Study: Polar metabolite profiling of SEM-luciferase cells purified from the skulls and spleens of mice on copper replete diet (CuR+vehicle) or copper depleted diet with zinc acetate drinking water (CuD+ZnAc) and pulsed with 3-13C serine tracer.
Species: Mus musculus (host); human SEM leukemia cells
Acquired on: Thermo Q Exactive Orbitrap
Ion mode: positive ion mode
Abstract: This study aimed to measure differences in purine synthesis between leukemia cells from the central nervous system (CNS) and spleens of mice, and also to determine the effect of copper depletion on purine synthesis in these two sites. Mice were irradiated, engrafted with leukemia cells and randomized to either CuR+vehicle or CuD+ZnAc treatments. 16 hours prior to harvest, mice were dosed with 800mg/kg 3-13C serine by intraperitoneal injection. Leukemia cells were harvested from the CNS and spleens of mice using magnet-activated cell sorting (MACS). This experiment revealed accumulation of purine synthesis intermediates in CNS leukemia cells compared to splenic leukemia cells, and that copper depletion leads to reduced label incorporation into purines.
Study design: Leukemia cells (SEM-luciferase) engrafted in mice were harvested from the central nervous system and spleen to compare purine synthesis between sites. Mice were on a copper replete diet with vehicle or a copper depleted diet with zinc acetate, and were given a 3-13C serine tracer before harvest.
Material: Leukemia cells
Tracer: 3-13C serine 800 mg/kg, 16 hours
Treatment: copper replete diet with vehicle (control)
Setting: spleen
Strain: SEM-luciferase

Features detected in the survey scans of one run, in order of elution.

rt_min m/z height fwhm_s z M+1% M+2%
8.17 113.023 4.3e5 30 - - -
8.17 386.073 3.1e5 29 - - -
8.17 393.063 3.0e5 13 - - -
8.17 258.047 2.7e5 31 - - -
8.17 127.019 2.5e5 21 - - -
8.17 250.050 2.2e5 10 - - -
8.17 316.046 1.8e5 15 - - -
8.17 366.048 1.7e5 13 - - -
8.17 173.091 1.5e5 23 - - -
8.17 103.955 1.4e5 16 - - -
8.17 306.070 1.3e5 15 - - -
8.17 485.045 1.2e5 21 - - -
8.17 310.028 1.2e5 9 - - -
8.17 420.296 1.0e5 6 - - -
8.17 208.168 9.9e4 25 - - -
8.17 377.033 9.6e4 6 - - -
8.19 85.047 2.4e5 24 - - -
8.19 560.044 1.2e5 7 - - -
8.19 199.143 1.1e5 10 - - -
8.21 229.114 1.8e5 38 - - -
8.21 508.040 1.8e5 10 - - -
8.21 145.985 1.8e5 30 - - -
8.21 340.332 1.6e5 24 - - -
8.21 230.061 1.3e5 23 - - -
8.21 752.375 1.2e5 25 - - -
8.23 486.042 4.2e5 24 - - -
8.23 111.007 2.8e5 31 - - -
8.23 413.984 2.6e5 16 - - -
8.23 553.028 2.6e5 28 - - -
8.23 428.115 2.1e5 34 - - -
8.23 142.021 2.0e5 25 - - -
8.23 220.078 1.6e5 13 - - -
8.23 395.060 1.6e5 20 - - -
8.23 395.006 1.5e5 23 - - -
8.23 347.081 1.4e5 16 - - -
8.23 323.047 1.3e5 18 - - -
8.23 125.984 1.2e5 10 - - -
8.23 577.380 1.1e5 9 - - -
8.23 214.993 1.1e5 11 - - -
8.23 350.310 1.1e5 16 - - -
8.25 337.060 4.0e5 23 - - -
8.25 232.077 3.4e5 21 - - -
8.25 172.079 3.3e5 22 - - -
8.25 190.118 2.6e5 23 - - -
8.25 430.040 2.1e5 21 - - -
8.25 115.039 1.7e5 23 - - -
8.25 557.022 1.4e5 28 - - -
8.25 251.179 1.4e5 7 - - -
8.25 350.004 1.2e5 9 - - -
8.25 758.537 1.1e5 15 - - -
8.27 370.079 2.7e5 29 - - -
8.27 120.044 1.4e5 37 - - -
8.27 155.106 1.2e5 13 - - -
8.27 97.028 1.1e5 23 - - -
8.29 255.011 4.6e5 25 - - -
8.29 218.063 2.6e5 30 - - -
8.29 413.016 1.4e5 14 - - -
8.29 297.070 1.3e5 14 - - -
8.29 445.952 1.0e5 15 - - -
8.29 328.096 9.8e4 11 - - -
8.30 237.001 5.6e5 26 - - -
8.30 159.028 3.3e5 28 - - -
8.30 418.939 2.6e5 32 - - -
8.30 179.043 2.3e5 29 - - -
8.30 338.081 2.1e5 36 - - -
8.30 248.070 1.8e5 34 - - -
8.30 124.039 1.5e5 10 - - -
8.30 368.297 1.2e5 26 - - -
8.32 321.065 3.6e5 28 - - -
8.32 253.086 3.0e5 20 - - -
8.34 375.034 3.8e5 33 - - -
8.34 593.007 1.4e5 20 - - -
8.34 158.080 1.1e5 13 - - -
8.34 553.965 9.6e4 6 - - -
8.36 360.133 5.0e5 16 - - -
8.36 189.086 4.3e5 14 - - -
8.36 280.093 2.0e5 77 - - -
8.36 323.131 1.6e5 16 - - -
8.36 128.034 1.6e5 36 - - -
8.36 106.049 1.4e5 9 - - -
8.36 219.054 1.4e5 17 - - -
8.36 185.091 1.3e5 11 - - -
8.36 216.047 1.3e5 26 - - -
8.36 196.060 1.3e5 25 - - -
8.36 182.044 1.3e5 26 - - -
8.36 131.085 1.2e5 13 - - -
8.36 135.080 1.2e5 7 - - -
8.36 150.127 1.1e5 16 - - -
8.38 377.010 4.9e5 31 - - -
8.38 228.087 4.4e5 25 - - -
8.38 247.082 1.6e5 9 - - -
8.38 449.064 1.6e5 32 - - -
8.38 310.299 1.5e5 25 - - -
8.38 744.059 1.3e5 11 - - -
8.38 417.022 9.6e4 7 - - -
8.40 397.995 3.0e5 33 - - -
8.40 537.008 2.9e5 21 - - -
8.40 276.062 2.8e5 31 - - -
8.40 567.023 2.7e5 15 - - -
8.40 566.027 1.5e5 20 - - -
8.40 396.177 1.2e5 14 - - -
8.40 325.099 1.2e5 8 - - -
8.40 251.179 1.2e5 8 - - -
8.40 260.069 1.2e5 11 - - -
8.42 460.990 4.8e5 18 - - -
8.42 263.080 4.0e5 11 - - -
8.42 118.049 2.3e5 39 - - -
8.42 477.055 1.9e5 26 - - -
8.42 140.034 9.7e4 10 - - -
8.44 385.024 4.5e5 28 - - -
8.44 178.122 3.3e5 15 - - -
8.44 363.046 2.4e5 26 - - -
8.44 157.060 1.3e5 11 - - -
8.44 417.046 1.0e5 7 - - -
8.44 216.193 8.4e4 13 - - -
8.46 743.056 4.9e5 16 - - -
8.46 742.060 3.5e5 11 - - -
8.46 191.066 3.4e5 31 - - -
8.46 178.090 1.4e5 28 - - -
8.46 152.016 1.2e5 7 - - -
8.46 271.036 1.0e5 13 - - -
8.48 363.036 4.0e5 15 - - -
8.48 294.072 3.3e5 16 - - -
8.48 348.074 2.4e5 9 - - -
8.48 190.070 2.4e5 10 - - -
8.48 365.978 2.1e5 13 - - -
8.48 340.071 1.8e5 25 - - -
8.48 308.086 1.6e5 8 - - -
8.48 250.982 1.2e5 14 - - -
8.48 403.062 1.2e5 11 - - -
8.48 459.994 1.0e5 6 - - -
8.50 415.062 5.7e5 10 - - -
8.50 345.027 4.4e5 14 - - -
8.50 326.094 2.9e5 10 - - -
8.50 508.040 2.2e5 13 - - -
8.50 290.077 2.0e5 11 - - -
8.50 317.034 1.7e5 17 - - -
8.50 522.019 1.6e5 8 - - -
8.50 303.057 1.5e5 15 - - -
8.50 74.023 1.5e5 9 - - -
8.50 410.014 1.4e5 14 - - -
8.52 433.070 5.0e5 22 - - -
8.52 329.034 3.3e5 11 - - -
8.52 551.038 2.5e5 26 - - -
8.52 365.050 2.4e5 3 - - -
8.52 444.109 2.0e5 33 - - -
8.52 267.090 1.6e5 8 - - -
8.53 416.045 4.7e5 20 - - -
8.53 105.104 3.4e5 17 - - -
8.53 209.043 1.5e5 25 - - -
8.53 345.063 1.5e5 11 - - -
8.55 130.044 4.8e5 10 - - -
8.55 498.079 2.6e5 8 - - -
8.55 281.052 2.3e5 29 - - -
8.55 86.060 2.0e5 61 - - -
8.55 155.043 2.0e5 9 - - -
8.55 91.713 1.6e5 14 - - -
8.57 219.992 4.3e5 18 - - -
8.57 252.102 3.9e5 9 - - -
8.57 507.081 3.7e5 9 - - -
8.57 247.087 2.6e5 9 - - -
8.57 621.406 1.7e5 58 - - -
8.57 129.102 1.7e5 17 - - -
8.57 391.066 1.7e5 15 - - -
8.59 104.109 4.9e5 15 - - -
8.59 85.028 3.8e5 14 - - -
8.59 106.086 3.7e5 37 - - -
8.59 107.065 3.3e5 11 - - -
8.59 440.056 3.1e5 9 - - -
8.59 810.475 2.7e5 18 - - -
8.59 131.046 2.3e5 14 - - -
8.59 426.101 1.9e5 23 - - -
8.59 784.552 1.3e5 14 - - -
8.61 89.054 3.2e5 13 - - -
8.61 358.056 3.2e5 28 - - -
8.61 118.061 3.1e5 18 - - -
8.61 104.104 2.7e5 15 - - -
8.61 115.050 2.1e5 33 - - -
8.61 346.045 1.7e5 10 - - -
8.61 269.099 1.5e5 15 - - -
8.61 75.031 1.3e5 7 - - -
8.61 282.123 1.3e5 9 - - -
8.61 210.110 9.8e4 14 - - -
8.63 103.058 5.7e5 14 - - -
8.63 148.070 5.6e5 14 - - -
8.63 130.044 5.4e5 16 - - -
8.63 339.030 4.2e5 14 - - -
8.63 130.054 4.2e5 8 - - -
8.63 172.060 2.7e5 15 - - -
8.63 490.062 1.9e5 10 - - -
8.63 529.025 1.8e5 9 - - -
8.63 161.063 1.6e5 11 - - -
8.63 97.076 1.3e5 10 - - -
8.65 484.073 4.1e5 10 - - -
8.65 98.096 2.9e5 65 - - -
8.65 468.106 2.0e5 6 - - -
8.65 614.450 1.8e5 149 - - -
8.65 177.090 1.6e5 14 - - -
8.65 227.099 1.5e5 22 - - -
8.67 148.013 4.0e5 11 - - -
8.67 535.029 3.9e5 13 - - -
8.67 478.069 3.8e5 10 - - -
8.67 647.112 2.1e5 11 - - -
8.67 318.074 1.5e5 11 - - -
8.67 203.061 1.4e5 104 - - -
8.69 79.043 3.4e5 14 - - -
8.69 713.040 3.3e5 14 - - -
8.69 711.006 2.9e5 7 - - -
8.69 151.096 1.9e5 31 - - -
8.69 665.431 1.7e5 118 - - -
8.69 577.380 1.7e5 96 - - -
8.69 356.055 1.6e5 17 - - -
8.69 512.383 1.5e5 17 - - -
8.69 651.076 1.4e5 9 - - -
8.69 109.076 1.2e5 10 - - -
8.69 213.120 1.2e5 18 - - -
8.71 353.007 3.3e5 13 - - -
8.71 236.973 2.1e5 25 - - -
8.71 184.005 1.0e5 10 - - -
8.73 530.090 5.2e5 9 1 24 -
8.73 184.063 4.0e5 6 - - -
8.73 584.111 2.7e5 26 - - -
8.73 438.196 2.5e5 151 - - -
8.73 372.052 2.3e5 16 - - -
8.73 119.085 2.2e5 57 - - -
8.73 205.189 2.0e5 104 - - -
8.73 73.076 1.9e5 30 - - -
8.73 210.078 1.6e5 14 - - -
8.73 136.112 1.5e5 97 - - -
8.73 519.226 9.7e4 10 - - -
8.74 520.082 2.1e5 8 - - -
8.74 298.028 2.1e5 34 - - -
8.74 506.224 1.8e5 82 - - -
8.74 112.075 1.4e5 85 - - -
8.74 262.995 1.2e5 10 - - -
8.76 170.092 1.6e5 64 - - -
8.76 260.019 1.6e5 6 - - -
8.78 156.149 2.1e5 116 - - -
8.78 386.143 1.9e5 29 - - -
8.78 323.083 1.9e5 37 - - -
8.78 388.235 1.6e5 11 - - -
8.78 110.071 1.4e5 15 - - -
8.78 112.095 1.3e5 37 - - -
8.78 95.012 1.3e5 7 - - -
8.78 242.122 1.2e5 20 - - -
8.80 367.120 3.0e5 17 - - -
8.80 185.070 2.7e5 30 - - -
8.80 328.096 1.5e5 59 - - -
8.80 399.108 1.4e5 7 - - -
8.80 796.511 1.2e5 31 - - -
8.80 324.276 1.1e5 14 - - -
8.80 242.207 1.1e5 10 - - -
8.82 410.051 5.3e5 17 1 19 -
8.82 124.999 3.2e5 52 - - -
8.82 435.194 2.1e5 149 - - -
8.82 247.160 2.0e5 15 - - -
8.82 409.055 2.0e5 9 - - -
8.82 283.166 1.7e5 163 - - -
8.82 261.061 1.4e5 32 - - -
8.82 432.255 1.3e5 9 - - -
8.82 157.060 1.3e5 15 - - -
8.82 185.183 1.3e5 9 - - -
8.82 135.080 1.1e5 8 - - -
8.82 143.045 1.0e5 12 - - -
8.84 180.086 5.5e5 54 - - -
8.84 126.102 5.1e5 31 - - -
8.84 115.086 4.5e5 20 - - -
8.84 461.332 2.4e5 60 - - -
8.84 752.483 1.8e5 39 - - -
8.84 396.177 1.8e5 119 - - -
8.84 163.132 1.5e5 46 - - -
8.84 415.062 1.5e5 9 - - -
8.84 473.236 1.5e5 13 - - -
8.84 472.310 1.5e5 28 - - -
8.84 267.188 1.5e5 33 - - -
8.84 424.341 1.4e5 35 - - -
8.84 109.101 1.3e5 25 - - -
8.84 121.044 1.3e5 7 - - -
8.84 172.096 1.1e5 15 - - -
8.84 371.024 9.5e4 10 - - -
8.84 120.101 9.0e4 9 - - -
8.86 114.055 4.3e5 22 - - -
8.86 281.130 3.0e5 124 - - -
8.86 178.008 2.8e5 8 - - -
8.86 518.223 2.6e5 45 - - -
8.86 723.480 1.9e5 138 - - -
8.86 187.180 1.4e5 35 - - -
8.86 192.137 1.1e5 37 - - -
8.86 228.118 1.1e5 13 - - -
8.88 116.034 4.0e5 15 - - -
8.88 70.065 2.8e5 20 - - -
8.88 413.371 2.2e5 145 - - -
8.88 160.073 2.1e5 16 - - -
8.88 222.026 1.8e5 21 - - -
8.88 468.360 1.7e5 118 - - -
8.88 184.084 1.6e5 47 - - -
8.88 245.228 1.5e5 9 - - -
8.88 133.097 1.4e5 15 - - -
8.88 234.152 1.4e5 10 - - -
8.88 101.115 1.3e5 51 - - -
8.88 432.362 1.3e5 40 - - -
8.88 289.045 1.1e5 8 - - -
8.88 461.181 1.1e5 17 - - -
8.88 130.097 1.1e5 9 - - -
8.90 92.046 3.5e5 16 - - -
8.90 146.165 3.5e5 20 - - -
8.90 74.023 2.8e5 13 - - -
8.90 345.090 1.3e5 9 - - -
8.90 282.123 1.2e5 7 - - -
8.90 184.059 1.1e5 12 - - -
8.90 420.297 9.3e4 14 - - -
8.92 131.162 5.7e5 164 - - -
8.92 200.102 3.7e5 15 - - -
8.92 472.101 2.8e5 52 - - -
8.92 426.346 2.5e5 59 - - -
8.92 401.129 1.7e5 24 - - -
8.92 489.332 1.7e5 55 - - -
8.92 214.057 1.6e5 8 - - -
8.92 710.084 1.5e5 10 - - -
8.92 269.203 1.4e5 17 - - -
8.92 366.281 1.3e5 33 - - -
8.94 298.085 5.7e5 45 1 17 -
8.94 688.102 4.2e5 14 - - -
8.94 177.100 3.7e5 15 - - -
8.94 184.065 3.7e5 33 - - -
8.94 411.355 2.0e5 29 - - -
8.94 505.008 2.0e5 12 - - -
8.94 96.044 1.8e5 46 - - -
8.94 353.308 1.7e5 62 - - -
8.94 691.105 1.6e5 10 - - -
8.94 158.092 1.6e5 12 - - -
8.94 302.008 1.4e5 12 - - -
8.94 165.113 1.2e5 31 - - -
8.94 377.307 1.1e5 9 - - -
8.94 214.142 1.1e5 15 - - -
8.94 324.032 1.1e5 12 - - -
8.96 542.991 2.5e5 15 - - -
8.96 176.110 1.9e5 9 - - -
8.96 310.099 1.7e5 114 - - -
8.96 370.313 1.1e5 17 - - -
8.96 184.006 1.1e5 29 - - -
8.97 141.065 2.8e5 22 - - -
8.97 119.085 2.0e5 67 - - -
8.97 261.053 1.6e5 20 - - -
8.97 156.080 1.5e5 167 - - -
8.97 290.231 1.2e5 31 - - -
8.97 123.080 1.1e5 15 - - -
8.99 123.040 1.8e5 44 - - -
8.99 142.086 1.6e5 82 - - -
8.99 343.998 1.2e5 7 - - -
9.01 317.042 3.1e5 13 - - -
9.01 196.060 1.7e5 109 - - -
9.01 432.255 1.6e5 15 - - -
9.01 367.972 1.6e5 10 - - -
9.01 429.363 1.3e5 22 - - -
9.01 165.018 1.3e5 12 - - -
9.01 859.045 1.2e5 8 - - -
9.01 104.110 1.2e5 8 - - -
9.01 210.183 1.1e5 21 - - -
9.03 475.019 3.1e5 18 - - -
9.03 548.999 2.1e5 17 - - -
9.03 309.068 1.9e5 15 - - -
9.03 242.170 1.6e5 28 - - -
9.03 162.008 1.2e5 22 - - -
9.03 142.141 1.1e5 8 - - -
9.03 184.140 1.0e5 30 - - -
9.03 148.079 1.0e5 7 - - -
9.05 350.310 2.0e5 114 - - -
9.05 407.060 1.9e5 21 - - -
9.05 190.082 1.5e5 14 - - -
9.05 216.982 1.5e5 16 - - -
9.05 560.045 1.4e5 13 - - -
9.05 429.039 1.2e5 9 - - -
9.05 146.081 1.1e5 23 - - -
9.05 210.111 1.1e5 12 - - -
9.05 101.107 1.0e5 13 - - -
9.05 382.323 9.5e4 12 - - -
9.07 213.046 1.8e5 17 - - -
9.07 482.121 1.5e5 16 - - -
9.07 162.112 1.1e5 14 - - -
9.07 124.112 1.0e5 8 - - -
9.07 186.112 1.0e5 16 - - -
9.09 376.974 4.9e5 15 - - -
9.09 140.010 4.7e5 15 - - -
9.09 390.969 2.5e5 10 - - -
9.09 392.965 2.3e5 13 - - -
9.09 463.063 2.1e5 21 - - -
9.09 380.970 2.0e5 13 - - -
9.09 336.126 1.6e5 15 - - -
9.09 370.149 1.4e5 28 - - -
9.09 394.962 1.3e5 10 - - -
9.09 120.044 1.2e5 16 - - -
9.09 185.091 1.1e5 14 - - -
9.11 193.008 3.7e5 16 - - -
9.11 378.971 2.6e5 15 - - -
9.11 389.052 1.9e5 16 - - -
9.11 448.022 1.6e5 15 - - -
9.11 533.353 1.5e5 98 - - -
9.11 244.148 1.3e5 72 - - -
9.13 379.088 1.5e5 16 - - -
